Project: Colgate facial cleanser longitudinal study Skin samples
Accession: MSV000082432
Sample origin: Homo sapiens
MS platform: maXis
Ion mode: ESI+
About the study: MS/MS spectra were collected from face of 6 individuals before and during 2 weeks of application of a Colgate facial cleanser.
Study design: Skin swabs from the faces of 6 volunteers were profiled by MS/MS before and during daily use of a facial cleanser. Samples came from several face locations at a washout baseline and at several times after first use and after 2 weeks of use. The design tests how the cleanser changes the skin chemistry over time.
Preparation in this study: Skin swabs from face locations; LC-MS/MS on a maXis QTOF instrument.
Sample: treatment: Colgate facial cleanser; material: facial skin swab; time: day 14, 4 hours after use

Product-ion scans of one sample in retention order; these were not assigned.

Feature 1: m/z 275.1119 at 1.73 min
| m/z | rel. int. |
|---|---|
| 159.091 | 158 |
| 167.035 | 104 |
| 186.074 | 116 |
| 187.102 | 86 |
| 257.246 | 99 |
| 273.171 | 77 |
| 275.114 | 999 |

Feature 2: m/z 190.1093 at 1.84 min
| m/z | rel. int. |
|---|---|
| 144.101 | 978 |
| 145.106 | 77 |
| 153.098 | 72 |
| 162.053 | 75 |
| 167.982 | 184 |
| 172.097 | 656 |
| 173.096 | 93 |
| 190.109 | 999 |

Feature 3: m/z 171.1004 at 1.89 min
| m/z | rel. int. |
|---|---|
| 101.086 | 40 |
| 171.101 | 999 |

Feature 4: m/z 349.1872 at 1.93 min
| m/z | rel. int. |
|---|---|
| 116.039 | 804 |
| 148.986 | 973 |
| 173.988 | 675 |
| 176.106 | 687 |
| 177.096 | 675 |
| 197.123 | 220 |
| 219.161 | 999 |
| 229.083 | 714 |
| 251.228 | 661 |
| 275.123 | 804 |
| 335.113 | 999 |

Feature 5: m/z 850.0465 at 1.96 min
| m/z | rel. int. |
|---|---|
| 172.062 | 21 |
| 175.986 | 33 |
| 185.947 | 26 |
| 227.931 | 45 |
| 254.976 | 26 |
| 319.943 | 23 |
| 328.974 | 21 |
| 337.955 | 21 |
| 359.945 | 24 |
| 384.920 | 23 |
| 389.004 | 28 |
| 411.950 | 56 |
| 429.966 | 50 |
| 431.956 | 29 |
| 432.917 | 22 |
| 523.954 | 51 |
| 543.986 | 20 |
| 563.968 | 29 |
| 564.983 | 23 |
| 583.988 | 27 |
| 675.983 | 164 |
| 696.018 | 22 |
| 734.278 | 20 |
| 807.902 | 30 |
| 808.006 | 999 |
| 808.469 | 26 |
| 809.012 | 215 |
| 809.970 | 29 |
| 810.059 | 27 |
| 850.047 | 609 |

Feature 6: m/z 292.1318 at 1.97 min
| m/z | rel. int. |
|---|---|
| 86.094 | 649 |
| 137.843 | 248 |
| 139.041 | 777 |
| 147.118 | 410 |
| 151.088 | 325 |
| 154.058 | 444 |
| 160.060 | 401 |
| 161.083 | 102 |
| 165.058 | 316 |
| 188.070 | 692 |
| 220.136 | 547 |
| 245.126 | 299 |
| 256.126 | 384 |
| 264.082 | 342 |
| 292.129 | 999 |

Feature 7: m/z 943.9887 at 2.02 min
| m/z | rel. int. |
|---|---|
| 188.029 | 67 |
| 260.194 | 32 |
| 294.063 | 63 |
| 310.087 | 52 |
| 313.177 | 103 |
| 383.082 | 23 |
| 469.994 | 89 |
| 496.097 | 41 |
| 537.096 | 52 |
| 621.229 | 28 |
| 657.965 | 48 |
| 677.973 | 54 |
| 679.042 | 68 |
| 687.226 | 39 |
| 705.256 | 54 |
| 861.358 | 82 |
| 903.961 | 74 |
| 919.162 | 31 |
| 943.999 | 999 |

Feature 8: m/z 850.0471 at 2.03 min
| m/z | rel. int. |
|---|---|
| 109.026 | 22 |
| 155.975 | 26 |
| 173.994 | 23 |
| 205.080 | 23 |
| 241.115 | 34 |
| 245.936 | 107 |
| 248.914 | 47 |
| 250.897 | 24 |
| 319.939 | 42 |
| 320.928 | 22 |
| 328.179 | 27 |
| 339.935 | 63 |
| 359.945 | 49 |
| 368.978 | 66 |
| 371.947 | 22 |
| 373.983 | 30 |
| 404.109 | 22 |
| 409.944 | 24 |
| 413.191 | 24 |
| 431.959 | 24 |
| 438.056 | 27 |
| 466.974 | 31 |
| 523.956 | 46 |
| 541.944 | 26 |
| 543.955 | 116 |
| 563.961 | 58 |
| 635.958 | 32 |
| 655.977 | 31 |
| 656.959 | 31 |
| 675.980 | 146 |
| 695.971 | 24 |
| 734.323 | 41 |
| 807.994 | 999 |
| 809.003 | 176 |
| 809.981 | 21 |
| 850.040 | 598 |

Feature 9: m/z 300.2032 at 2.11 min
| m/z | rel. int. |
|---|---|
| 133.090 | 62 |
| 141.090 | 26 |
| 164.151 | 44 |
| 177.117 | 158 |
| 179.112 | 71 |
| 195.094 | 27 |
| 195.122 | 22 |
| 221.135 | 44 |
| 239.149 | 62 |
| 275.264 | 43 |
| 283.182 | 999 |
| 284.177 | 174 |
| 300.202 | 28 |

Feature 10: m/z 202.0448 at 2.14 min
| m/z | rel. int. |
|---|---|
| 95.091 | 67 |
| 99.081 | 77 |
| 121.104 | 72 |
| 140.111 | 150 |
| 156.045 | 36 |
| 156.129 | 36 |
| 158.116 | 142 |
| 159.110 | 39 |
| 175.031 | 98 |
| 176.029 | 39 |
| 178.977 | 59 |
| 185.085 | 39 |
| 191.105 | 42 |
| 202.041 | 999 |

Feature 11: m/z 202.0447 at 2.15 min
| m/z | rel. int. |
|---|---|
| 113.961 | 22 |
| 140.104 | 57 |
| 158.097 | 34 |
| 158.116 | 31 |
| 175.030 | 112 |
| 176.043 | 22 |
| 183.116 | 41 |
| 184.096 | 11 |
| 189.048 | 41 |
| 200.214 | 30 |
| 202.042 | 999 |

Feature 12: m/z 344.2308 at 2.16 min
| m/z | rel. int. |
|---|---|
| 95.069 | 145 |
| 106.048 | 109 |
| 133.091 | 169 |
| 176.085 | 131 |
| 185.086 | 121 |
| 185.166 | 94 |
| 187.109 | 153 |
| 201.134 | 180 |
| 208.116 | 178 |
| 209.186 | 123 |
| 212.093 | 129 |
| 214.117 | 164 |
| 215.109 | 120 |
| 221.141 | 103 |
| 228.123 | 101 |
| 229.121 | 131 |
| 254.120 | 74 |
| 272.147 | 40 |
| 282.124 | 131 |
| 282.187 | 121 |
| 283.176 | 72 |
| 309.202 | 97 |
| 311.167 | 90 |
| 320.131 | 120 |
| 327.202 | 999 |
| 328.211 | 125 |
| 342.102 | 72 |
| 344.233 | 177 |

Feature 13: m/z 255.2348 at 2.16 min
| m/z | rel. int. |
|---|---|
| 97.068 | 199 |
| 112.089 | 240 |
| 135.114 | 255 |
| 149.130 | 244 |
| 163.145 | 297 |
| 180.872 | 176 |
| 185.154 | 188 |
| 194.050 | 229 |
| 210.197 | 199 |
| 219.211 | 387 |
| 220.213 | 270 |
| 223.166 | 255 |
| 237.223 | 999 |
| 238.219 | 86 |
| 239.228 | 300 |
| 249.115 | 233 |

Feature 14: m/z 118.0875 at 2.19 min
| m/z | rel. int. |
|---|---|
| 118.050 | 107 |
| 118.087 | 999 |
| 118.125 | 166 |

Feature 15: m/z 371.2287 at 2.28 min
| m/z | rel. int. |
|---|---|
| 80.951 | 142 |
| 121.962 | 140 |
| 132.101 | 168 |
| 133.087 | 261 |
| 137.070 | 49 |
| 141.188 | 41 |
| 176.093 | 72 |
| 177.111 | 47 |
| 189.121 | 197 |
| 201.130 | 267 |
| 221.137 | 106 |
| 231.172 | 127 |
| 253.136 | 111 |
| 259.142 | 137 |
| 285.069 | 150 |
| 299.063 | 65 |
| 311.162 | 119 |
| 315.068 | 54 |
| 326.161 | 140 |
| 329.166 | 111 |
| 337.148 | 98 |
| 350.178 | 137 |
| 354.161 | 150 |
| 354.196 | 160 |
| 369.295 | 148 |
| 371.224 | 999 |

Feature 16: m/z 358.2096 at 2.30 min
| m/z | rel. int. |
|---|---|
| 86.097 | 141 |
| 89.065 | 158 |
| 103.038 | 304 |
| 104.041 | 185 |
| 131.073 | 210 |
| 133.084 | 210 |
| 134.083 | 266 |
| 135.929 | 55 |
| 147.072 | 183 |
| 166.065 | 83 |
| 173.098 | 119 |
| 177.117 | 149 |
| 190.016 | 133 |
| 191.092 | 396 |
| 210.066 | 149 |
| 221.146 | 119 |
| 229.118 | 169 |
| 235.120 | 191 |
| 240.160 | 125 |
| 271.106 | 58 |
| 291.232 | 166 |
| 295.172 | 147 |
| 303.185 | 172 |
| 313.199 | 122 |
| 317.142 | 102 |
| 318.230 | 94 |
| 327.193 | 257 |
| 327.229 | 77 |
| 335.203 | 280 |
| 340.138 | 133 |
| 341.182 | 999 |
| 342.133 | 100 |
| 342.181 | 252 |
| 342.399 | 39 |
| 343.157 | 94 |
| 356.172 | 108 |

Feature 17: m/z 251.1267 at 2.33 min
| m/z | rel. int. |
|---|---|
| 207.018 | 134 |
| 229.981 | 140 |
| 233.126 | 188 |
| 235.197 | 54 |
| 246.900 | 128 |
| 251.130 | 999 |

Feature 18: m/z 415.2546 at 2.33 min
| m/z | rel. int. |
|---|---|
| 87.046 | 579 |
| 89.063 | 523 |
| 130.059 | 610 |
| 133.086 | 555 |
| 175.104 | 444 |
| 177.114 | 412 |
| 186.037 | 674 |
| 187.061 | 388 |
| 203.135 | 626 |
| 205.112 | 404 |
| 221.156 | 571 |
| 240.136 | 317 |
| 261.002 | 388 |
| 265.166 | 420 |
| 268.130 | 214 |
| 311.192 | 238 |
| 413.187 | 317 |
| 413.264 | 999 |

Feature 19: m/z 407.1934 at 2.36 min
| m/z | rel. int. |
|---|---|
| 90.052 | 40 |
| 139.053 | 79 |
| 148.061 | 62 |
| 153.053 | 38 |
| 175.107 | 28 |
| 183.097 | 53 |
| 185.166 | 70 |
| 215.027 | 37 |
| 221.031 | 14 |
| 249.095 | 93 |
| 260.074 | 75 |
| 278.150 | 52 |
| 282.129 | 50 |
| 324.173 | 37 |
| 325.174 | 56 |
| 330.154 | 61 |
| 349.189 | 65 |
| 361.175 | 38 |
| 384.261 | 45 |
| 389.140 | 61 |
| 405.128 | 40 |
| 407.196 | 999 |

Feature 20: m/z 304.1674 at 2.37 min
| m/z | rel. int. |
|---|---|
| 107.075 | 214 |
| 120.070 | 151 |
| 133.083 | 182 |
| 159.093 | 617 |
| 172.081 | 130 |
| 173.104 | 252 |
| 182.117 | 220 |
| 188.072 | 869 |
| 193.183 | 96 |
| 198.152 | 168 |
| 205.106 | 466 |
| 231.094 | 127 |
| 243.129 | 180 |
| 264.193 | 98 |
| 265.121 | 127 |
| 286.103 | 119 |
| 287.137 | 368 |
| 304.164 | 999 |

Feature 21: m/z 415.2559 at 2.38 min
| m/z | rel. int. |
|---|---|
| 89.059 | 203 |
| 129.100 | 152 |
| 130.048 | 186 |
| 133.087 | 172 |
| 175.096 | 90 |
| 176.093 | 144 |
| 177.113 | 135 |
| 179.124 | 133 |
| 221.148 | 152 |
| 225.053 | 102 |
| 254.096 | 93 |
| 267.151 | 169 |
| 283.172 | 169 |
| 287.024 | 87 |
| 291.170 | 34 |
| 295.124 | 178 |
| 298.188 | 93 |
| 309.186 | 104 |
| 327.208 | 102 |
| 331.209 | 102 |
| 335.089 | 40 |
| 337.309 | 158 |
| 345.200 | 144 |
| 364.250 | 141 |
| 377.135 | 107 |
| 395.275 | 237 |
| 411.198 | 93 |
| 413.146 | 102 |
| 413.267 | 195 |
| 415.251 | 999 |

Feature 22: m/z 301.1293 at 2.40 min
| m/z | rel. int. |
|---|---|
| 87.056 | 111 |
| 123.043 | 110 |
| 145.071 | 121 |
| 151.115 | 136 |
| 172.054 | 94 |
| 173.122 | 79 |
| 205.123 | 133 |
| 210.123 | 127 |
| 235.208 | 83 |
| 241.079 | 98 |
| 241.140 | 52 |
| 255.181 | 67 |
| 256.018 | 42 |
| 257.058 | 61 |
| 257.147 | 98 |
| 258.250 | 61 |
| 269.151 | 138 |
| 284.151 | 123 |
| 285.129 | 96 |
| 288.199 | 131 |
| 294.077 | 131 |
| 299.141 | 125 |
| 301.129 | 999 |

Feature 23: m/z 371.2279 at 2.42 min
| m/z | rel. int. |
|---|---|
| 89.063 | 143 |
| 107.073 | 58 |
| 131.066 | 34 |
| 133.085 | 391 |
| 134.090 | 49 |
| 177.112 | 334 |
| 184.077 | 53 |
| 195.128 | 31 |
| 221.144 | 40 |
| 222.146 | 36 |
| 239.151 | 28 |
| 245.081 | 22 |
| 265.162 | 64 |
| 283.178 | 158 |
| 327.203 | 119 |
| 333.170 | 20 |
| 342.250 | 24 |
| 355.194 | 49 |
| 369.116 | 31 |
| 369.154 | 26 |
| 369.180 | 43 |
| 369.309 | 26 |
| 371.226 | 999 |

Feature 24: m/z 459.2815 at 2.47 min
| m/z | rel. int. |
|---|---|
| 87.045 | 110 |
| 102.054 | 169 |
| 133.090 | 96 |
| 134.043 | 83 |
| 150.065 | 94 |
| 173.132 | 82 |
| 175.101 | 71 |
| 177.121 | 243 |
| 178.114 | 121 |
| 191.113 | 112 |
| 197.095 | 78 |
| 221.144 | 114 |
| 227.961 | 67 |
| 239.143 | 144 |
| 265.164 | 66 |
| 279.131 | 114 |
| 283.104 | 90 |
| 283.149 | 192 |
| 289.071 | 131 |
| 294.178 | 119 |
| 295.072 | 103 |
| 295.108 | 78 |
| 299.150 | 85 |
| 300.070 | 106 |
| 313.059 | 94 |
| 331.044 | 87 |
| 339.198 | 94 |
| 344.137 | 71 |
| 361.226 | 90 |
| 369.027 | 82 |
| 372.221 | 78 |
| 401.236 | 85 |
| 443.234 | 117 |
| 444.167 | 90 |
| 456.161 | 103 |
| 459.277 | 999 |

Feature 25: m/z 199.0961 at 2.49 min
| m/z | rel. int. |
|---|---|
| 91.055 | 165 |
| 163.151 | 148 |
| 181.123 | 102 |
| 199.093 | 999 |

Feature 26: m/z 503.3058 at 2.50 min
| m/z | rel. int. |
|---|---|
| 89.060 | 427 |
| 131.074 | 290 |
| 133.083 | 470 |
| 148.061 | 161 |
| 163.074 | 153 |
| 175.101 | 106 |
| 177.115 | 999 |
| 178.119 | 400 |
| 179.123 | 192 |
| 196.062 | 168 |
| 223.151 | 208 |
| 229.084 | 176 |
| 254.138 | 168 |
| 263.128 | 141 |
| 265.168 | 215 |
| 266.169 | 215 |
| 271.121 | 180 |
| 279.090 | 251 |
| 280.165 | 165 |
| 284.179 | 219 |
| 310.859 | 129 |
| 311.189 | 251 |
| 324.241 | 90 |
| 327.200 | 161 |
| 363.131 | 125 |
| 365.158 | 117 |
| 368.212 | 133 |
| 396.232 | 180 |
| 397.242 | 149 |
| 443.232 | 317 |
| 473.946 | 184 |
| 485.202 | 141 |
| 486.291 | 196 |

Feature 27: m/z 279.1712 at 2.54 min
| m/z | rel. int. |
|---|---|
| 86.098 | 678 |
| 87.095 | 94 |
| 95.052 | 154 |
| 104.059 | 34 |
| 120.076 | 147 |
| 139.116 | 150 |
| 141.091 | 138 |
| 166.088 | 109 |
| 173.062 | 118 |
| 183.137 | 77 |
| 218.113 | 135 |
| 233.137 | 200 |
| 242.154 | 135 |
| 260.149 | 82 |
| 261.160 | 159 |
| 273.130 | 208 |
| 274.117 | 162 |
| 274.991 | 34 |
| 277.118 | 323 |
| 279.168 | 999 |

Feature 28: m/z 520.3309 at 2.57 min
| m/z | rel. int. |
|---|---|
| 133.091 | 121 |
| 163.073 | 76 |
| 167.067 | 71 |
| 176.105 | 118 |
| 177.112 | 160 |
| 243.131 | 74 |
| 267.157 | 160 |
| 286.165 | 76 |
| 297.188 | 71 |
| 303.069 | 99 |
| 315.059 | 88 |
| 319.131 | 76 |
| 321.922 | 136 |
| 329.178 | 86 |
| 339.109 | 76 |
| 344.937 | 83 |
| 353.206 | 83 |
| 371.147 | 69 |
| 401.159 | 93 |
| 403.217 | 74 |
| 413.250 | 93 |
| 448.205 | 136 |
| 455.269 | 89 |
| 459.275 | 110 |
| 464.262 | 76 |
| 483.197 | 77 |
| 499.128 | 94 |
| 502.180 | 89 |
| 502.276 | 118 |
| 503.301 | 504 |
| 504.300 | 398 |
| 505.312 | 96 |
| 506.932 | 69 |
| 507.496 | 123 |
| 517.240 | 111 |
| 520.329 | 999 |

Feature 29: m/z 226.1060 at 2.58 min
| m/z | rel. int. |
|---|---|
| 97.067 | 63 |
| 99.045 | 49 |
| 142.998 | 79 |
| 171.114 | 46 |
| 175.085 | 75 |
| 191.154 | 45 |
| 191.187 | 66 |
| 198.119 | 59 |
| 205.097 | 84 |
| 207.136 | 35 |
| 209.196 | 78 |
| 211.092 | 56 |
| 226.107 | 999 |

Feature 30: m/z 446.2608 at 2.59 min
| m/z | rel. int. |
|---|---|
| 103.041 | 305 |
| 119.069 | 58 |
| 121.057 | 102 |
| 131.078 | 81 |
| 133.086 | 183 |
| 147.066 | 78 |
| 175.109 | 68 |
| 177.110 | 71 |
| 191.098 | 160 |
| 192.098 | 42 |
| 211.102 | 70 |
| 215.101 | 44 |
| 224.087 | 56 |
| 232.097 | 52 |
| 240.161 | 45 |
| 241.043 | 55 |
| 241.113 | 59 |
| 248.084 | 45 |
| 253.126 | 58 |
| 258.147 | 41 |
| 278.093 | 61 |
| 301.158 | 45 |
| 323.172 | 50 |
| 327.202 | 87 |
| 334.125 | 40 |
| 341.194 | 100 |
| 367.195 | 64 |
| 371.695 | 54 |
| 384.214 | 55 |
| 385.212 | 66 |
| 391.202 | 71 |
| 411.217 | 53 |
| 429.233 | 999 |
| 430.236 | 245 |
| 431.233 | 51 |
| 446.265 | 998 |

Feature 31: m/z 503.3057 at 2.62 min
| m/z | rel. int. |
|---|---|
| 89.058 | 513 |
| 129.103 | 180 |
| 133.088 | 999 |
| 142.099 | 180 |
| 163.076 | 166 |
| 174.214 | 107 |
| 177.116 | 758 |
| 191.094 | 137 |
| 201.123 | 199 |
| 219.127 | 193 |
| 220.100 | 121 |
| 221.137 | 285 |
| 226.110 | 166 |
| 238.075 | 250 |
| 249.110 | 172 |
| 263.145 | 107 |
| 265.160 | 169 |
| 271.113 | 97 |
| 279.130 | 126 |
| 283.155 | 263 |
| 283.179 | 140 |
| 293.114 | 105 |
| 298.173 | 97 |
| 309.198 | 172 |
| 313.180 | 94 |
| 353.217 | 169 |
| 355.155 | 164 |
| 368.163 | 99 |
| 387.144 | 153 |
| 416.272 | 156 |
| 441.279 | 180 |
| 443.175 | 142 |
| 459.285 | 99 |
| 461.297 | 145 |
| 485.303 | 145 |
| 503.304 | 929 |

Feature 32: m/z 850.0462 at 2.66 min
| m/z | rel. int. |
|---|---|
| 175.991 | 27 |
| 227.933 | 21 |
| 237.944 | 21 |
| 245.940 | 68 |
| 297.932 | 27 |
| 299.924 | 58 |
| 305.178 | 23 |
| 309.970 | 23 |
| 319.936 | 38 |
| 320.912 | 29 |
| 339.943 | 26 |
| 340.925 | 28 |
| 348.192 | 27 |
| 348.986 | 21 |
| 351.958 | 21 |
| 359.941 | 27 |
| 391.929 | 21 |
| 392.391 | 25 |
| 411.941 | 36 |
| 432.947 | 25 |
| 441.983 | 23 |
| 449.258 | 21 |
| 471.951 | 50 |
| 543.959 | 36 |
| 563.975 | 27 |
| 589.240 | 25 |
| 606.225 | 25 |
| 655.988 | 24 |
| 675.986 | 129 |
| 695.986 | 26 |
| 765.261 | 22 |
| 787.994 | 21 |
| 808.001 | 999 |
| 809.005 | 192 |
| 809.997 | 37 |
| 850.055 | 413 |

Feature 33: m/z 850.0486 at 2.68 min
| m/z | rel. int. |
|---|---|
| 208.967 | 31 |
| 226.999 | 37 |
| 227.933 | 27 |
| 235.962 | 37 |
| 247.006 | 31 |
| 247.999 | 30 |
| 256.966 | 36 |
| 267.133 | 30 |
| 276.971 | 47 |
| 280.153 | 29 |
| 319.943 | 40 |
| 338.096 | 40 |
| 350.962 | 30 |
| 356.211 | 31 |
| 359.952 | 52 |
| 378.194 | 36 |
| 391.976 | 33 |
| 411.946 | 40 |
| 501.001 | 35 |
| 543.970 | 90 |
| 563.188 | 27 |
| 564.948 | 29 |
| 605.213 | 47 |
| 606.212 | 36 |
| 635.964 | 32 |
| 675.976 | 145 |
| 676.033 | 28 |
| 676.981 | 42 |
| 706.199 | 26 |
| 789.973 | 43 |
| 807.803 | 29 |
| 807.993 | 999 |
| 808.994 | 220 |
| 809.968 | 29 |
| 846.683 | 30 |
| 850.048 | 374 |

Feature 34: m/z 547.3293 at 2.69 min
| m/z | rel. int. |
|---|---|
| 104.070 | 99 |
| 123.047 | 120 |
| 132.104 | 102 |
| 133.087 | 168 |
| 158.090 | 99 |
| 167.072 | 126 |
| 177.123 | 240 |
| 187.114 | 79 |
| 215.131 | 124 |
| 221.139 | 145 |
| 226.911 | 118 |
| 227.151 | 93 |
| 229.111 | 97 |
| 229.918 | 81 |
| 242.059 | 91 |
| 255.092 | 83 |
| 263.117 | 87 |
| 265.172 | 191 |
| 268.159 | 79 |
| 281.111 | 112 |
| 284.183 | 85 |
| 285.192 | 145 |
| 315.051 | 85 |
| 327.200 | 87 |
| 328.194 | 102 |
| 337.098 | 77 |
| 392.201 | 97 |
| 431.209 | 91 |
| 441.260 | 75 |
| 473.191 | 120 |
| 481.254 | 91 |
| 485.305 | 126 |
| 499.241 | 87 |
| 501.147 | 75 |
| 532.271 | 122 |
| 547.328 | 999 |

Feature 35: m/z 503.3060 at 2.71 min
| m/z | rel. int. |
|---|---|
| 87.050 | 171 |
| 89.060 | 171 |
| 133.085 | 997 |
| 154.076 | 131 |
| 177.113 | 381 |
| 178.113 | 83 |
| 195.119 | 89 |
| 197.128 | 97 |
| 221.136 | 262 |
| 232.114 | 89 |
| 264.008 | 127 |
| 265.168 | 171 |
| 268.175 | 129 |
| 271.101 | 93 |
| 273.108 | 79 |
| 277.216 | 185 |
| 283.180 | 332 |
| 284.181 | 141 |
| 285.157 | 103 |
| 297.111 | 97 |
| 371.229 | 123 |
| 398.257 | 77 |
| 400.713 | 119 |
| 411.224 | 93 |
| 415.259 | 210 |
| 416.177 | 87 |
| 443.173 | 137 |
| 444.990 | 97 |
| 456.203 | 73 |
| 459.292 | 113 |
| 460.284 | 79 |
| 485.301 | 83 |
| 487.252 | 95 |
| 488.255 | 81 |
| 501.279 | 83 |
| 503.305 | 999 |

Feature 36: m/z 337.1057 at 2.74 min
| m/z | rel. int. |
|---|---|
| 121.100 | 220 |
| 133.088 | 129 |
| 139.061 | 214 |
| 186.137 | 217 |
| 194.121 | 223 |
| 207.087 | 57 |
| 223.125 | 138 |
| 243.101 | 289 |
| 259.175 | 173 |
| 273.050 | 44 |
| 275.202 | 129 |
| 276.125 | 151 |
| 276.175 | 126 |
| 298.172 | 195 |
| 298.205 | 189 |
| 303.121 | 122 |
| 303.178 | 132 |
| 303.200 | 148 |
| 311.178 | 107 |
| 311.733 | 41 |
| 312.196 | 195 |
| 313.296 | 126 |
| 332.218 | 126 |
| 335.119 | 97 |
| 335.166 | 226 |
| 335.219 | 138 |
| 337.107 | 999 |

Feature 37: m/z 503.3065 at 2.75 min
| m/z | rel. int. |
|---|---|
| 89.056 | 42 |
| 117.088 | 34 |
| 131.073 | 32 |
| 133.086 | 659 |
| 162.985 | 26 |
| 173.139 | 44 |
| 175.120 | 34 |
| 177.115 | 410 |
| 178.115 | 80 |
| 205.093 | 32 |
| 209.080 | 26 |
| 221.146 | 92 |
| 223.160 | 36 |
| 239.152 | 85 |
| 261.089 | 29 |
| 265.167 | 55 |
| 267.154 | 28 |
| 283.177 | 47 |
| 284.173 | 26 |
| 285.178 | 29 |
| 307.177 | 26 |
| 309.187 | 61 |
| 311.203 | 30 |
| 316.148 | 44 |
| 327.198 | 38 |
| 328.180 | 30 |
| 354.235 | 31 |
| 371.232 | 69 |
| 397.241 | 29 |
| 415.261 | 89 |
| 416.259 | 28 |
| 443.174 | 36 |
| 459.265 | 42 |
| 459.293 | 44 |
| 485.308 | 42 |
| 503.304 | 999 |

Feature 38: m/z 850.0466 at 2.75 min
| m/z | rel. int. |
|---|---|
| 175.990 | 34 |
| 226.918 | 24 |
| 248.916 | 78 |
| 259.081 | 26 |
| 279.959 | 31 |
| 297.929 | 30 |
| 298.116 | 30 |
| 299.928 | 49 |
| 319.937 | 34 |
| 328.967 | 27 |
| 348.966 | 28 |
| 359.955 | 28 |
| 369.955 | 29 |
| 383.945 | 30 |
| 388.998 | 27 |
| 391.925 | 24 |
| 427.947 | 27 |
| 431.946 | 75 |
| 451.954 | 38 |
| 471.981 | 26 |
| 505.132 | 30 |
| 522.151 | 26 |
| 523.960 | 31 |
| 563.956 | 56 |
| 575.223 | 26 |
| 655.974 | 46 |
| 674.432 | 30 |
| 675.978 | 114 |
| 676.986 | 29 |
| 693.987 | 28 |
| 807.997 | 999 |
| 809.001 | 183 |
| 810.008 | 40 |
| 810.982 | 25 |
| 831.453 | 24 |
| 850.051 | 447 |

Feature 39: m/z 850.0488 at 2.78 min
| m/z | rel. int. |
|---|---|
| 106.029 | 31 |
| 164.923 | 33 |
| 169.049 | 33 |
| 176.998 | 27 |
| 216.962 | 32 |
| 227.921 | 30 |
| 236.959 | 27 |
| 237.018 | 34 |
| 246.915 | 33 |
| 247.933 | 37 |
| 250.913 | 35 |
| 256.965 | 30 |
| 272.103 | 34 |
| 287.128 | 37 |
| 299.919 | 42 |
| 336.206 | 31 |
| 355.970 | 39 |
| 359.945 | 46 |
| 411.970 | 31 |
| 451.944 | 32 |
| 463.200 | 31 |
| 505.131 | 29 |
| 508.283 | 28 |
| 543.963 | 46 |
| 549.156 | 33 |
| 551.439 | 35 |
| 559.279 | 28 |
| 563.973 | 87 |
| 586.191 | 46 |
| 606.207 | 32 |
| 606.329 | 33 |
| 655.971 | 71 |
| 675.977 | 131 |
| 807.998 | 999 |
| 809.013 | 232 |
| 850.051 | 289 |

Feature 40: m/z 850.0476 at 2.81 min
| m/z | rel. int. |
|---|---|
| 164.963 | 38 |
| 181.055 | 30 |
| 234.957 | 44 |
| 236.964 | 58 |
| 250.909 | 30 |
| 256.091 | 41 |
| 260.102 | 45 |
| 268.001 | 38 |
| 270.912 | 37 |
| 279.102 | 34 |
| 283.108 | 36 |
| 286.163 | 35 |
| 297.926 | 28 |
| 299.928 | 84 |
| 329.969 | 33 |
| 337.945 | 29 |
| 359.947 | 29 |
| 360.968 | 36 |
| 389.138 | 29 |
| 431.946 | 81 |
| 433.969 | 31 |
| 451.959 | 63 |
| 469.983 | 29 |
| 473.184 | 32 |
| 505.128 | 41 |
| 523.951 | 42 |
| 544.349 | 31 |
| 563.967 | 82 |
| 655.986 | 46 |
| 675.979 | 174 |
| 695.994 | 34 |
| 808.005 | 999 |
| 809.002 | 174 |
| 810.010 | 64 |
| 846.370 | 31 |
| 850.053 | 405 |
